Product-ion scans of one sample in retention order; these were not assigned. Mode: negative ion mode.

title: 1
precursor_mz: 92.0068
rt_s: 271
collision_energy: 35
peaks:
  51.6243: 100
  73.6250: 94
  53.2072: 94
  84.8350: 91
  58.5967: 86
  71.5583: 85
  50.9487: 82

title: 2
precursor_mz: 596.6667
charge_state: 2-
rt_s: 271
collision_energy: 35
peaks:
  78.9588: 100
  596.6661: 82
  158.9251: 55
  402.9950: 52
  272.9573: 34
  384.9835: 23
  111.0196: 18
  96.9693: 17
  323.0282: 17
  789.3367: 16

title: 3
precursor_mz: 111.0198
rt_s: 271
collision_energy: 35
peaks:
  71.2434: 100
  81.4668: 95
  65.7212: 85
  55.6351: 84
  93.4829: 79
  108.9494: 76
  67.9771: 75
  80.3273: 74
  80.3131: 66
  80.0803: 65

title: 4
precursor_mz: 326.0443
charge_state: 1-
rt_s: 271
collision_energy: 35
peaks:
  61.9881: 100
  102.9483: 41
  279.8568: 40
  146.9381: 26
  243.8806: 15
  142.9916: 12
  125.1505: 11
  53.9924: 11
  59.0800: 11

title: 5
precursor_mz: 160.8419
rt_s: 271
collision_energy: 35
peaks:
  160.8417: 100
  104.9859: 20
  132.9809: 18
  123.8939: 17
  138.1312: 17
  105.8472: 15

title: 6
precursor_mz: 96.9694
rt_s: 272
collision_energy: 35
peaks:
  78.9588: 100
  79.9571: 46
  51.0006: 7
  52.8935: 6

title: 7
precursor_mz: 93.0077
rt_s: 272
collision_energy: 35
peaks:
  70.2346: 100
  68.5748: 99
  83.7016: 94
  62.8443: 90
  61.3469: 87

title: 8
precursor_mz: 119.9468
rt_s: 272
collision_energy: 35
peaks:
  61.9881: 100
  91.0681: 8
  107.4202: 8
  61.3312: 8
  89.1911: 8
  108.1779: 7
  66.4308: 7
  83.8592: 7
  78.3604: 7

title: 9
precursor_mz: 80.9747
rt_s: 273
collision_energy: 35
peaks:
  70.0069: 100
  52.0444: 87
  62.0998: 84
  58.5823: 73

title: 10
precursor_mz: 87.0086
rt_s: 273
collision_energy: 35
peaks:
  87.0085: 100
  58.9682: 100
  65.8965: 90
  54.0109: 87

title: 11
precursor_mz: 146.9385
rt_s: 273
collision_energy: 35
peaks:
  61.9881: 100

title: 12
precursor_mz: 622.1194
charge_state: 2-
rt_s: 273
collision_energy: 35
peaks:
  402.9958: 100
  600.6272: 95
  564.5887: 87
  600.1236: 83
  571.5921: 65
  571.0900: 64
  111.0195: 58
  78.9587: 52
  1085.9734: 52
  169.0309: 49

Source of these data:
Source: Vibrio cholerae
Instrument: Thermo Fusion Orbitrap
Study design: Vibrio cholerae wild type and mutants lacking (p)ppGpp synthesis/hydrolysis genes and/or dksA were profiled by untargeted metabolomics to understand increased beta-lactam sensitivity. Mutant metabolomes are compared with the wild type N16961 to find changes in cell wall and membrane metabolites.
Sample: method: rp neg; strain: N16961 background; material: bacterial cells
Data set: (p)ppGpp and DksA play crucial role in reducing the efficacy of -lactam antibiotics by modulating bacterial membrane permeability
